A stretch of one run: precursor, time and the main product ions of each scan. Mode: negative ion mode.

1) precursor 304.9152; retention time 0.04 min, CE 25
ion at 146.961, 167
ion at 174.956, 1000
ion at 304.915, 36

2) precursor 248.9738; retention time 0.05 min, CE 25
ion at 112.985, 893
ion at 136.909, 25
ion at 136.931, 19
ion at 180.912, 223
ion at 180.923, 99
ion at 198.922, 21
ion at 248.974, 1000

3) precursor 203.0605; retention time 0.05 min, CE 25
ion at 114.938, 60
ion at 118.965, 105
ion at 156.999, 37
ion at 158.997, 42
ion at 161.013, 1000
ion at 175.065, 25
ion at 184.876, 21
ion at 201.044, 21
ion at 203.060, 254

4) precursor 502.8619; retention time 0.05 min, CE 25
ion at 96.105, 59
ion at 168.095, 79
ion at 174.956, 618
ion at 213.928, 117
ion at 213.950, 118
ion at 304.915, 1000
ion at 434.874, 149
ion at 489.309, 79

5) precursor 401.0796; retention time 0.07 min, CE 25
ion at 112.985, 448
ion at 174.957, 127
ion at 214.216, 277
ion at 248.905, 142
ion at 264.875, 186
ion at 264.939, 136
ion at 301.946, 140
ion at 313.099, 438
ion at 331.111, 1000
ion at 357.089, 758

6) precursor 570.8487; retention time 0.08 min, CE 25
ion at 174.956, 340
ion at 202.874, 51
ion at 301.945, 79
ion at 304.915, 1000
ion at 335.817, 56
ion at 434.875, 282
ion at 456.948, 58

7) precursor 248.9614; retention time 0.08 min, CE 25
ion at 112.985, 1000
ion at 136.909, 27
ion at 180.912, 231
ion at 180.923, 96
ion at 180.973, 32

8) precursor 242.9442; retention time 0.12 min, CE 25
ion at 146.961, 279
ion at 174.956, 1000

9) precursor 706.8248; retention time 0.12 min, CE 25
ion at 112.985, 320
ion at 174.956, 269
ion at 213.896, 481
ion at 304.916, 1000
ion at 434.875, 730

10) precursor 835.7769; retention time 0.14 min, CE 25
ion at 78.014, 428
ion at 112.985, 710
ion at 146.058, 546
ion at 182.016, 488
ion at 205.914, 509
ion at 301.948, 1000
ion at 520.361, 534

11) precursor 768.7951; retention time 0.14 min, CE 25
ion at 112.985, 607
ion at 304.914, 1000
ion at 333.222, 402
ion at 434.871, 410
ion at 459.093, 421
ion at 564.817, 479

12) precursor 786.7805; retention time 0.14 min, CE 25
ion at 112.985, 1000
ion at 140.824, 427
ion at 174.956, 599
ion at 242.945, 783
ion at 451.067, 555
ion at 591.294, 605
ion at 634.357, 505
ion at 782.855, 698

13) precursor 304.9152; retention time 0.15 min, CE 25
ion at 146.961, 163
ion at 174.956, 1000
ion at 304.914, 34

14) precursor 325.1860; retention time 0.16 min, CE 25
ion at 108.923, 81
ion at 110.108, 65
ion at 126.904, 107
ion at 144.943, 133
ion at 146.961, 128
ion at 174.955, 206
ion at 189.008, 358
ion at 301.901, 146
ion at 325.185, 1000

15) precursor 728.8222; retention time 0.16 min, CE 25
ion at 112.985, 815
ion at 174.956, 1000
ion at 304.914, 995
ion at 383.945, 438
ion at 388.889, 520
ion at 473.277, 468

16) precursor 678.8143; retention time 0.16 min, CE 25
ion at 95.025, 397
ion at 112.985, 1000
ion at 174.955, 639
ion at 406.869, 483
ion at 475.460, 428
ion at 538.159, 429

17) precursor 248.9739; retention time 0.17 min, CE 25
ion at 112.985, 883
ion at 180.912, 228
ion at 180.924, 86
ion at 180.973, 30
ion at 248.974, 1000

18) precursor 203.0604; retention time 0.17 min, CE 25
ion at 114.938, 92
ion at 115.921, 23
ion at 118.966, 111
ion at 146.961, 23
ion at 156.999, 37
ion at 158.997, 49
ion at 161.013, 1000
ion at 175.065, 23
ion at 203.061, 235

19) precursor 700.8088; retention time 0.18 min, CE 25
ion at 102.956, 377
ion at 112.985, 834
ion at 174.956, 613
ion at 178.215, 346
ion at 217.920, 432
ion at 304.916, 1000
ion at 520.441, 345
ion at 538.092, 404
ion at 564.843, 452
ion at 686.311, 404

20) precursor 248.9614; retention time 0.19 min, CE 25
ion at 112.985, 1000
ion at 136.909, 28
ion at 180.909, 235
ion at 180.924, 86
ion at 180.973, 39

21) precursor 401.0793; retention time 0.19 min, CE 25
ion at 112.985, 390
ion at 174.955, 155
ion at 216.235, 107
ion at 264.940, 103
ion at 308.280, 88
ion at 313.098, 430
ion at 331.110, 1000
ion at 332.999, 90
ion at 357.090, 648
ion at 378.730, 89

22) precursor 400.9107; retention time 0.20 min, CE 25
ion at 112.985, 379
ion at 145.874, 96
ion at 174.959, 103
ion at 180.973, 123
ion at 248.908, 123
ion at 264.876, 146
ion at 264.938, 113
ion at 313.100, 408
ion at 331.110, 1000
ion at 357.089, 612

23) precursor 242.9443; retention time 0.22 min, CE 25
ion at 146.961, 260
ion at 174.956, 1000

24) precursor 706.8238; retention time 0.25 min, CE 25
ion at 112.985, 251
ion at 174.956, 291
ion at 213.761, 356
ion at 290.010, 120
ion at 304.915, 977
ion at 305.785, 122
ion at 313.814, 125
ion at 331.041, 118
ion at 434.873, 1000
ion at 570.072, 139

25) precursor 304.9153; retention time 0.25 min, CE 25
ion at 146.961, 174
ion at 174.956, 1000
ion at 304.915, 35

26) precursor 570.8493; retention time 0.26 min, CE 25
ion at 91.921, 62
ion at 97.089, 54
ion at 174.956, 335
ion at 214.254, 125
ion at 288.940, 93
ion at 304.915, 1000
ion at 323.055, 61
ion at 434.875, 298
ion at 553.644, 63

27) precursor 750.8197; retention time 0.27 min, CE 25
ion at 112.985, 1000
ion at 130.969, 428
ion at 139.139, 440
ion at 339.033, 410
ion at 339.651, 464
ion at 410.880, 753
ion at 504.527, 428
ion at 726.686, 462

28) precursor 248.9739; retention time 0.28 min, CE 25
ion at 112.985, 968
ion at 136.910, 21
ion at 180.912, 235
ion at 180.924, 99
ion at 180.973, 24
ion at 248.974, 1000

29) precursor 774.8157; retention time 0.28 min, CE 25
ion at 112.985, 286
ion at 174.955, 443
ion at 213.884, 804
ion at 283.013, 335
ion at 304.916, 1000
ion at 380.357, 338
ion at 434.876, 960
ion at 457.382, 289
ion at 502.854, 350
ion at 523.586, 298

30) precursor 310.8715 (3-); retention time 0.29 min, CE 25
ion at 146.961, 43
ion at 174.956, 1000
ion at 242.944, 84
ion at 282.878, 42
ion at 310.875, 32

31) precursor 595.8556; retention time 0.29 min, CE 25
ion at 112.985, 1000
ion at 164.038, 896
ion at 295.009, 923
ion at 454.440, 951

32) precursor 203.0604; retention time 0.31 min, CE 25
ion at 114.938, 73
ion at 118.966, 108
ion at 146.960, 30
ion at 156.999, 48
ion at 158.997, 38
ion at 161.013, 1000
ion at 175.065, 35
ion at 201.044, 26
ion at 203.060, 232

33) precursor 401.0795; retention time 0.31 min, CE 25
ion at 112.985, 380
ion at 264.876, 163
ion at 264.941, 135
ion at 301.897, 106
ion at 313.099, 495
ion at 331.110, 1000
ion at 357.088, 824

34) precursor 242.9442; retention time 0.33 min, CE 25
ion at 146.961, 264
ion at 174.956, 1000

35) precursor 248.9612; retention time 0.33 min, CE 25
ion at 112.985, 1000
ion at 136.932, 27
ion at 180.909, 259
ion at 180.923, 82
ion at 180.973, 32

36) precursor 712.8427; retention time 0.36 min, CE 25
ion at 112.985, 212
ion at 174.956, 208
ion at 248.182, 86
ion at 294.889, 118
ion at 304.915, 1000
ion at 384.747, 90
ion at 457.680, 106
ion at 495.883, 90
ion at 559.182, 88
ion at 606.979, 95

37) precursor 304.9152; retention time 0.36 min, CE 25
ion at 146.961, 180
ion at 174.956, 1000
ion at 304.915, 38

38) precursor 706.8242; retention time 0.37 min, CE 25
ion at 112.986, 342
ion at 174.956, 234
ion at 187.971, 156
ion at 191.852, 164
ion at 213.779, 607
ion at 223.146, 159
ion at 304.914, 1000
ion at 345.120, 212
ion at 408.942, 175
ion at 434.875, 868

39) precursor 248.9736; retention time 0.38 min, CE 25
ion at 112.985, 882
ion at 136.909, 23
ion at 180.912, 216
ion at 180.924, 89
ion at 180.973, 28
ion at 248.974, 1000

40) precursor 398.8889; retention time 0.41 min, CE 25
ion at 84.886, 165
ion at 112.299, 125
ion at 164.854, 136
ion at 262.938, 1000

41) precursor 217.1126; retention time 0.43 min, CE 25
ion at 96.960, 168
ion at 115.920, 104
ion at 127.870, 246
ion at 133.018, 111
ion at 146.961, 304
ion at 148.948, 112
ion at 148.958, 185
ion at 159.860, 284
ion at 175.065, 1000
ion at 217.112, 179

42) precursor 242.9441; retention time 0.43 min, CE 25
ion at 146.961, 268
ion at 174.956, 1000

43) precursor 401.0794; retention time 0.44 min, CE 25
ion at 112.985, 458
ion at 174.955, 134
ion at 248.903, 121
ion at 260.721, 115
ion at 264.877, 174
ion at 264.936, 165
ion at 273.179, 101
ion at 313.099, 498
ion at 331.110, 1000
ion at 357.090, 640

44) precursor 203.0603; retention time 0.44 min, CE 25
ion at 99.925, 23
ion at 114.938, 86
ion at 118.966, 81
ion at 156.999, 47
ion at 158.997, 33
ion at 161.013, 1000
ion at 175.066, 23
ion at 201.044, 29
ion at 203.060, 239

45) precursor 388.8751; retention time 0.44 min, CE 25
ion at 75.971, 50
ion at 116.148, 54
ion at 146.961, 89
ion at 174.956, 1000
ion at 213.771, 144
ion at 252.911, 85
ion at 265.127, 56
ion at 276.898, 83
ion at 301.908, 108

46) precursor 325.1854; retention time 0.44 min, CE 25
ion at 108.923, 84
ion at 126.905, 108
ion at 144.943, 145
ion at 146.960, 131
ion at 174.956, 252
ion at 178.949, 126
ion at 188.932, 76
ion at 188.950, 103
ion at 189.008, 302
ion at 325.185, 1000

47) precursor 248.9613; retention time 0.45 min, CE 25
ion at 112.985, 1000
ion at 180.912, 231
ion at 180.924, 112
ion at 180.973, 32
ion at 213.850, 26

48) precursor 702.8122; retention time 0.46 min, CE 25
ion at 112.985, 611
ion at 161.834, 401
ion at 294.887, 1000
ion at 304.915, 609
ion at 362.879, 357
ion at 414.891, 403

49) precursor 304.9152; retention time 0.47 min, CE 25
ion at 146.961, 157
ion at 174.956, 1000
ion at 304.915, 39

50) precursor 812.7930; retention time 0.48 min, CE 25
ion at 103.127, 711
ion at 150.021, 1000
ion at 174.957, 801
ion at 316.665, 833
ion at 385.030, 708
ion at 441.267, 729
ion at 590.088, 787

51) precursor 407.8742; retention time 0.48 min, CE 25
ion at 83.676, 722
ion at 156.058, 920
ion at 174.956, 1000
ion at 342.121, 842

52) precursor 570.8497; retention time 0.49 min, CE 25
ion at 167.884, 55
ion at 174.956, 349
ion at 214.783, 123
ion at 288.937, 71
ion at 304.915, 1000
ion at 434.875, 375
ion at 434.969, 53

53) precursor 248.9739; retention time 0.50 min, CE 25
ion at 112.985, 877
ion at 180.912, 196
ion at 180.924, 92
ion at 198.922, 20
ion at 213.790, 30
ion at 248.974, 1000

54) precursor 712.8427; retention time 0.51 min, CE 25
ion at 112.985, 259
ion at 171.995, 101
ion at 174.957, 216
ion at 211.936, 101
ion at 214.910, 224
ion at 304.915, 1000

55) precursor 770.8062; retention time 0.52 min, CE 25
ion at 77.004, 653
ion at 102.956, 962
ion at 112.985, 1000
ion at 117.045, 655
ion at 358.712, 856
ion at 379.235, 931
ion at 500.371, 837
ion at 766.971, 740

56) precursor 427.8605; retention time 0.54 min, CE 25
ion at 139.026, 464
ion at 291.886, 1000

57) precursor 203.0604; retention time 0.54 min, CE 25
ion at 99.925, 20
ion at 114.938, 68
ion at 115.920, 21
ion at 118.966, 98
ion at 156.999, 42
ion at 158.998, 41
ion at 161.013, 1000
ion at 175.065, 32
ion at 203.060, 242

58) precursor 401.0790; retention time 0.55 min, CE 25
ion at 112.985, 504
ion at 174.956, 168
ion at 216.939, 161
ion at 248.904, 130
ion at 264.874, 132
ion at 264.940, 131
ion at 313.099, 536
ion at 331.111, 1000
ion at 333.002, 109
ion at 357.089, 680

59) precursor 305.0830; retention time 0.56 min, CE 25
ion at 146.961, 177
ion at 174.956, 1000
ion at 305.083, 85

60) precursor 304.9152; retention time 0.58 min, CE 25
ion at 146.961, 164
ion at 174.956, 1000
ion at 304.914, 36

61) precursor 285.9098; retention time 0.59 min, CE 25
ion at 104.639, 245
ion at 127.771, 248
ion at 178.351, 239
ion at 183.913, 1000
ion at 218.204, 252
ion at 257.915, 398

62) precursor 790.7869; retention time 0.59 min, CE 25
ion at 99.043, 431
ion at 146.887, 393
ion at 241.104, 403
ion at 304.914, 1000
ion at 321.979, 383

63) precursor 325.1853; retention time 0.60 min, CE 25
ion at 108.923, 138
ion at 126.905, 130
ion at 146.960, 124
ion at 174.956, 392
ion at 178.950, 94
ion at 189.009, 365
ion at 217.252, 93
ion at 252.879, 79
ion at 325.185, 1000

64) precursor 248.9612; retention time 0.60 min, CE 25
ion at 112.985, 1000
ion at 136.909, 21
ion at 180.912, 211
ion at 180.923, 104
ion at 180.973, 36

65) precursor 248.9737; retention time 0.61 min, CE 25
ion at 112.985, 883
ion at 136.909, 26
ion at 180.912, 189
ion at 180.924, 80
ion at 180.973, 28
ion at 248.974, 1000

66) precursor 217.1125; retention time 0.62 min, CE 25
ion at 96.959, 175
ion at 115.920, 218
ion at 127.870, 365
ion at 133.018, 173
ion at 146.961, 428
ion at 148.948, 156
ion at 148.958, 213
ion at 159.860, 354
ion at 175.065, 1000
ion at 217.113, 204

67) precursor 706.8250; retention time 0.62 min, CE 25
ion at 112.985, 372
ion at 155.182, 139
ion at 174.956, 335
ion at 214.860, 271
ion at 214.920, 129
ion at 304.916, 1000
ion at 434.874, 744
ion at 638.620, 171

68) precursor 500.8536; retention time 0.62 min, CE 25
ion at 88.055, 501
ion at 232.161, 493
ion at 296.885, 1000
ion at 430.696, 457

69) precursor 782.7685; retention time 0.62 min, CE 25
ion at 112.042, 554
ion at 112.985, 1000
ion at 277.190, 708
ion at 548.225, 646

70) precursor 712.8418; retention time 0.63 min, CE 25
ion at 108.955, 84
ion at 112.985, 137
ion at 174.956, 225
ion at 214.222, 224
ion at 220.152, 85
ion at 294.891, 102
ion at 301.938, 98
ion at 304.915, 1000
ion at 372.903, 168
ion at 440.834, 106

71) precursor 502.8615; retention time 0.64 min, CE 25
ion at 157.023, 75
ion at 174.955, 490
ion at 249.081, 80
ion at 278.919, 107
ion at 304.915, 1000
ion at 317.279, 76
ion at 366.897, 79
ion at 385.407, 90
ion at 434.875, 166
ion at 434.968, 81

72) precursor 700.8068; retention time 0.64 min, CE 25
ion at 91.085, 266
ion at 112.985, 1000
ion at 129.990, 281
ion at 143.056, 260
ion at 174.955, 402
ion at 237.970, 272
ion at 304.915, 624
ion at 436.852, 274

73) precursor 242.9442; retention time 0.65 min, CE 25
ion at 146.961, 275
ion at 174.956, 1000

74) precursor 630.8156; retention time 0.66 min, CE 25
ion at 112.985, 469
ion at 214.018, 1000
ion at 240.261, 317
ion at 278.916, 373
ion at 301.944, 376
ion at 469.050, 292
ion at 545.099, 298

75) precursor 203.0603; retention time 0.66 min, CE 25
ion at 114.938, 68
ion at 118.966, 98
ion at 156.999, 40
ion at 158.997, 36
ion at 161.013, 1000
ion at 175.065, 28
ion at 203.061, 200

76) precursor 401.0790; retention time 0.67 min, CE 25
ion at 112.985, 411
ion at 174.957, 99
ion at 213.903, 289
ion at 248.904, 110
ion at 264.876, 201
ion at 301.953, 97
ion at 302.218, 102
ion at 313.101, 458
ion at 331.110, 1000
ion at 357.089, 697

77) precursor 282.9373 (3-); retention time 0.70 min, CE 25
ion at 146.961, 1000
ion at 148.956, 154
ion at 152.979, 252
ion at 174.957, 161
ion at 200.494, 155
ion at 214.948, 258
ion at 380.593, 154
ion at 516.284, 144
ion at 674.115, 174
ion at 806.205, 193

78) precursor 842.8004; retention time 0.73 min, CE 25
ion at 112.985, 861
ion at 117.153, 598
ion at 124.975, 490
ion at 143.961, 538
ion at 216.115, 909
ion at 279.782, 602
ion at 304.916, 708
ion at 351.252, 656
ion at 434.874, 1000
ion at 447.743, 622

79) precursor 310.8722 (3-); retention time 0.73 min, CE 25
ion at 146.961, 33
ion at 174.956, 1000
ion at 242.944, 85
ion at 282.881, 35

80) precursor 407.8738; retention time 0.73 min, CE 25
ion at 80.063, 464
ion at 174.956, 815
ion at 215.113, 572
ion at 215.133, 1000

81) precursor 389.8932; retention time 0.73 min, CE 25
ion at 93.103, 365
ion at 121.029, 433
ion at 181.118, 375
ion at 191.946, 1000
ion at 217.950, 461

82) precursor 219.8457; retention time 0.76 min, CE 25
ion at 129.867, 28
ion at 160.842, 572
ion at 161.857, 28
ion at 219.846, 1000

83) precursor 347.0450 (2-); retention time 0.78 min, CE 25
ion at 108.890, 186
ion at 113.024, 797
ion at 123.394, 206
ion at 161.045, 1000
ion at 217.938, 200
ion at 265.206, 172
ion at 281.060, 482
ion at 292.893, 627
ion at 303.057, 203
ion at 310.905, 330

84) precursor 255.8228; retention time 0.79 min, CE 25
ion at 119.034, 39
ion at 219.846, 1000
ion at 255.823, 73

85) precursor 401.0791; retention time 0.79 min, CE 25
ion at 92.927, 106
ion at 128.951, 81
ion at 147.184, 56
ion at 150.885, 64
ion at 313.099, 420
ion at 330.229, 65
ion at 331.110, 1000
ion at 357.089, 883
ion at 391.366, 74
ion at 401.077, 66

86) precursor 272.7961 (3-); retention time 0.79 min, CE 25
ion at 92.927, 179
ion at 94.924, 1000
ion at 96.921, 513
ion at 152.883, 234
ion at 154.880, 484
ion at 156.877, 73
ion at 212.839, 203
ion at 214.837, 156
ion at 272.798, 26

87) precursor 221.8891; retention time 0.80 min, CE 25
ion at 78.985, 26
ion at 107.050, 96
ion at 112.985, 30
ion at 115.920, 30
ion at 162.839, 893
ion at 163.040, 66
ion at 177.913, 45
ion at 178.087, 155
ion at 180.066, 1000
ion at 221.889, 232

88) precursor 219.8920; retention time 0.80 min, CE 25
ion at 91.021, 194
ion at 128.071, 50
ion at 160.842, 1000
ion at 162.839, 23
ion at 172.061, 52
ion at 219.892, 278

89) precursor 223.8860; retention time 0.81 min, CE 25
ion at 92.927, 273
ion at 94.924, 62
ion at 112.985, 79
ion at 116.906, 61
ion at 120.896, 49
ion at 164.836, 1000
ion at 179.909, 45
ion at 182.072, 42
ion at 185.875, 40
ion at 223.886, 198

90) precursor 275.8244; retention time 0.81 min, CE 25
ion at 94.924, 45
ion at 112.985, 143
ion at 141.916, 27
ion at 162.839, 37
ion at 181.837, 1000
ion at 218.105, 61
ion at 275.825, 397

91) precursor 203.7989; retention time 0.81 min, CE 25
ion at 92.927, 902
ion at 117.053, 445
ion at 123.877, 628
ion at 146.046, 617
ion at 150.886, 353
ion at 155.867, 568
ion at 159.854, 577
ion at 166.833, 589
ion at 168.066, 484
ion at 203.799, 1000

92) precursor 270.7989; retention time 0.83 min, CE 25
ion at 89.023, 68
ion at 92.927, 256
ion at 94.924, 497
ion at 96.921, 83
ion at 152.883, 177
ion at 154.880, 93
ion at 203.083, 1000
ion at 210.843, 39
ion at 212.839, 56
ion at 225.065, 329

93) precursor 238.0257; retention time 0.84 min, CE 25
ion at 102.956, 109
ion at 163.039, 21
ion at 180.066, 1000
ion at 202.049, 67
ion at 238.026, 456

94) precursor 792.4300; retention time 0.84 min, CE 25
ion at 92.927, 367
ion at 94.924, 194
ion at 102.956, 437
ion at 104.953, 212
ion at 112.985, 1000
ion at 180.973, 206
ion at 248.962, 582
ion at 301.905, 340
ion at 316.949, 307
ion at 760.055, 190

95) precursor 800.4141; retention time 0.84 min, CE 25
ion at 92.927, 500
ion at 102.956, 1000
ion at 104.953, 321
ion at 112.985, 843
ion at 181.981, 322
ion at 238.932, 506
ion at 240.929, 608
ion at 306.919, 358
ion at 308.916, 486
ion at 376.900, 322

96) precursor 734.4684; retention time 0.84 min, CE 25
ion at 92.927, 543
ion at 102.956, 617
ion at 104.953, 456
ion at 112.985, 1000
ion at 238.931, 291
ion at 240.929, 268
ion at 268.804, 309
ion at 278.829, 278
ion at 301.947, 450
ion at 424.472, 311

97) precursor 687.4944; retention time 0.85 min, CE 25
ion at 92.927, 427
ion at 94.924, 372
ion at 102.956, 1000
ion at 104.953, 293
ion at 112.985, 806
ion at 213.888, 624
ion at 213.911, 577
ion at 228.903, 384
ion at 231.127, 325
ion at 338.025, 318

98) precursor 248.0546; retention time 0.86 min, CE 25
ion at 112.985, 60
ion at 163.040, 27
ion at 180.066, 1000
ion at 202.049, 228
ion at 248.054, 73

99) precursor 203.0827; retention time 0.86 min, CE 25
ion at 116.050, 374
ion at 130.065, 12
ion at 142.066, 109
ion at 159.092, 205
ion at 168.067, 9
ion at 186.056, 32
ion at 203.083, 1000

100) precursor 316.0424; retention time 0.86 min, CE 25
ion at 89.024, 34
ion at 94.924, 27
ion at 112.985, 359
ion at 164.071, 41
ion at 180.067, 1000
ion at 184.054, 65
ion at 202.049, 709
ion at 220.059, 36
ion at 248.055, 968
ion at 270.037, 222

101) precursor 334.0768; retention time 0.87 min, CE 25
ion at 112.985, 1000
ion at 113.988, 106
ion at 130.061, 34
ion at 130.087, 236
ion at 192.049, 20
ion at 193.052, 40
ion at 198.051, 48
ion at 198.075, 378

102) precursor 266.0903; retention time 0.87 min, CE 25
ion at 100.040, 58
ion at 101.024, 169
ion at 112.985, 111
ion at 113.989, 69
ion at 115.020, 1000
ion at 119.034, 288
ion at 130.087, 104
ion at 131.037, 92
ion at 134.047, 323
ion at 198.075, 92

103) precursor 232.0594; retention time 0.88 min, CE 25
ion at 147.045, 75
ion at 148.043, 44
ion at 164.039, 116
ion at 164.071, 1000
ion at 172.040, 42

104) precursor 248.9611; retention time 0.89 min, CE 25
ion at 112.985, 1000
ion at 180.973, 23
ion at 181.051, 35
ion at 181.070, 58
ion at 203.083, 31

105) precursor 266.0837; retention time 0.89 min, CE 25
ion at 101.024, 58
ion at 112.985, 37
ion at 115.020, 570
ion at 119.034, 95
ion at 130.087, 37
ion at 131.037, 68
ion at 134.047, 123
ion at 160.040, 43
ion at 198.075, 36
ion at 266.085, 1000

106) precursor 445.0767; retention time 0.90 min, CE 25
ion at 89.024, 138
ion at 93.034, 489
ion at 112.985, 113
ion at 157.011, 579
ion at 245.062, 84
ion at 259.077, 130
ion at 271.077, 256
ion at 287.072, 684
ion at 288.080, 672
ion at 445.077, 1000

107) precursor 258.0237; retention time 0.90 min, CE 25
ion at 89.024, 110
ion at 150.056, 34
ion at 155.946, 12
ion at 166.050, 12
ion at 168.066, 252
ion at 196.996, 12
ion at 197.995, 42
ion at 211.251, 10
ion at 214.753, 30
ion at 258.024, 1000

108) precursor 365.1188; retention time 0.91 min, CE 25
ion at 93.034, 116
ion at 112.985, 1000
ion at 114.038, 163
ion at 128.959, 183
ion at 149.060, 257
ion at 169.098, 677
ion at 255.115, 169
ion at 271.077, 317
ion at 287.141, 669
ion at 365.119, 495

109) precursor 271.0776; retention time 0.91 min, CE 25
ion at 89.024, 48
ion at 102.956, 15
ion at 116.050, 16
ion at 118.050, 10
ion at 126.904, 10
ion at 159.093, 13
ion at 203.083, 399
ion at 225.065, 118
ion at 271.077, 1000

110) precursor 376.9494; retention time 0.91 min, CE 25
ion at 89.024, 285
ion at 104.953, 101
ion at 112.985, 198
ion at 138.149, 31
ion at 157.011, 1000
ion at 225.000, 40
ion at 316.929, 666
ion at 358.975, 115

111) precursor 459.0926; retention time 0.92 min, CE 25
ion at 93.034, 264
ion at 102.956, 991
ion at 112.985, 340
ion at 170.944, 173
ion at 238.933, 351
ion at 271.078, 756
ion at 287.073, 644
ion at 301.088, 257
ion at 302.096, 664
ion at 459.092, 1000

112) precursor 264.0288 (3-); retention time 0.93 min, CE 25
ion at 84.703, 37
ion at 165.979, 52
ion at 180.066, 1000
ion at 216.136, 60
ion at 218.022, 205
ion at 375.126, 49
ion at 620.920, 43
ion at 705.804, 42

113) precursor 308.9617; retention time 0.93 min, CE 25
ion at 89.024, 868
ion at 104.953, 309
ion at 112.985, 105
ion at 144.077, 37
ion at 157.011, 1000
ion at 204.185, 46
ion at 214.869, 102
ion at 225.066, 57
ion at 250.226, 42

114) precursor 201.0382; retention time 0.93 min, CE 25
ion at 89.024, 1000
ion at 201.038, 95

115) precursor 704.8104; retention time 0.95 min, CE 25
ion at 112.985, 1000
ion at 146.982, 85
ion at 147.968, 79
ion at 157.012, 216
ion at 180.973, 232
ion at 191.147, 83
ion at 248.961, 798
ion at 280.290, 86
ion at 293.968, 85
ion at 316.948, 203

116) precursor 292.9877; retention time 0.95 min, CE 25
ion at 89.024, 967
ion at 112.985, 110
ion at 145.123, 300
ion at 157.011, 1000
ion at 214.077, 183
ion at 221.155, 108
ion at 225.065, 153
ion at 236.106, 91

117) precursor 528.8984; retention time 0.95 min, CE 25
ion at 89.023, 82
ion at 104.953, 101
ion at 112.985, 297
ion at 157.011, 1000
ion at 157.033, 63
ion at 213.826, 175
ion at 224.999, 133
ion at 248.961, 69
ion at 301.908, 79

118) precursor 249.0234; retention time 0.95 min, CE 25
ion at 79.956, 526
ion at 93.034, 17
ion at 108.021, 212
ion at 112.985, 797
ion at 155.988, 366
ion at 181.051, 28
ion at 181.070, 55
ion at 185.061, 32
ion at 203.082, 30
ion at 249.023, 1000

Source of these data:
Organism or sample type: Homo sapiens
Acquired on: ABI Sciex 6600 TripleTOF
Preparation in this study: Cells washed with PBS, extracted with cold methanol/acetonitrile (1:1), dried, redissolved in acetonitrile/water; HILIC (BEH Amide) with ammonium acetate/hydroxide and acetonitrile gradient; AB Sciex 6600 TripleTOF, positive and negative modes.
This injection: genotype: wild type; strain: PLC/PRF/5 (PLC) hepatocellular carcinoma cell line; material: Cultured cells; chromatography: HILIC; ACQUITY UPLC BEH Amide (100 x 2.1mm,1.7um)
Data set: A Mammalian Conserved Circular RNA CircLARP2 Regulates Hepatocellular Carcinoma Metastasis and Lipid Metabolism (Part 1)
